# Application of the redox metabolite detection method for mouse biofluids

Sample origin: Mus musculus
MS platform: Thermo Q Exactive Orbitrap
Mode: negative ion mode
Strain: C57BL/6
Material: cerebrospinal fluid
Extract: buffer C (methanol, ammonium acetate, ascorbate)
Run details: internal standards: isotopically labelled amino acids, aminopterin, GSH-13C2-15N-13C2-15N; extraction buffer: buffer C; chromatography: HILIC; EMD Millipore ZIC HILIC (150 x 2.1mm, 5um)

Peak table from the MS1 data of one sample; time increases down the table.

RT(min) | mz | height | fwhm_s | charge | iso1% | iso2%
6.32 | 142.015 | 1.9e4 | 26 | - | - | -
6.33 | 336.057 | 4.4e4 | 8 | - | - | -
6.34 | 148.044 | 8.7e4 | 9 | - | - | -
6.34 | 126.020 | 6.3e4 | 12 | - | - | -
6.34 | 219.015 | 4.6e4 | 9 | - | - | -
6.34 | 116.983 | 4.1e4 | 17 | - | - | -
6.34 | 225.186 | 3.9e4 | 38 | - | - | -
6.34 | 164.057 | 3.0e4 | 42 | - | - | -
6.34 | 208.046 | 2.7e4 | 12 | - | - | -
6.36 | 257.030 | 1.8e4 | 8 | - | - | -
6.37 | 144.030 | 1.4e5 | 14 | - | - | -
6.37 | 187.073 | 1.2e5 | 9 | - | - | -
6.37 | 127.004 | 8.0e4 | 21 | - | - | -
6.37 | 273.025 | 7.9e4 | 8 | - | - | -
6.37 | 118.015 | 5.8e4 | 57 | - | - | -
6.37 | 126.905 | 3.5e4 | 6 | - | - | -
6.37 | 155.071 | 3.3e4 | 57 | - | - | -
6.37 | 211.134 | 2.4e4 | 26 | - | - | -
6.37 | 187.061 | 2.4e4 | 18 | - | - | -
6.37 | 207.012 | 2.1e4 | 21 | - | - | -
6.37 | 74.025 | 2.1e4 | 23 | - | - | -
6.37 | 125.024 | 2.1e4 | 30 | - | - | -
6.37 | 125.061 | 2.0e4 | 12 | - | - | -
6.37 | 159.103 | 2.0e4 | 11 | - | - | -
6.37 | 191.108 | 1.7e4 | 32 | - | - | -
6.37 | 262.153 | 1.7e4 | 6 | - | - | -
6.39 | 394.965 | 1.1e5 | 4 | - | - | -
6.39 | 289.037 | 9.9e4 | 5 | - | - | -
6.39 | 390.049 | 7.0e4 | 6 | - | - | -
6.39 | 408.059 | 5.5e4 | 4 | - | - | -
6.39 | 408.048 | 5.0e4 | 3 | - | - | -
6.39 | 88.988 | 4.6e4 | 29 | - | - | -
6.39 | 130.999 | 3.7e4 | 38 | - | - | -
6.39 | 149.995 | 3.2e4 | 12 | - | - | -
6.39 | 93.019 | 2.3e4 | 9 | - | - | -
6.39 | 389.053 | 2.2e4 | 6 | - | - | -
6.39 | 281.015 | 2.2e4 | 9 | - | - | -
6.39 | 198.004 | 2.2e4 | 32 | - | - | -
6.39 | 324.953 | 2.2e4 | 9 | - | - | -
6.39 | 335.062 | 1.8e4 | 11 | - | - | -
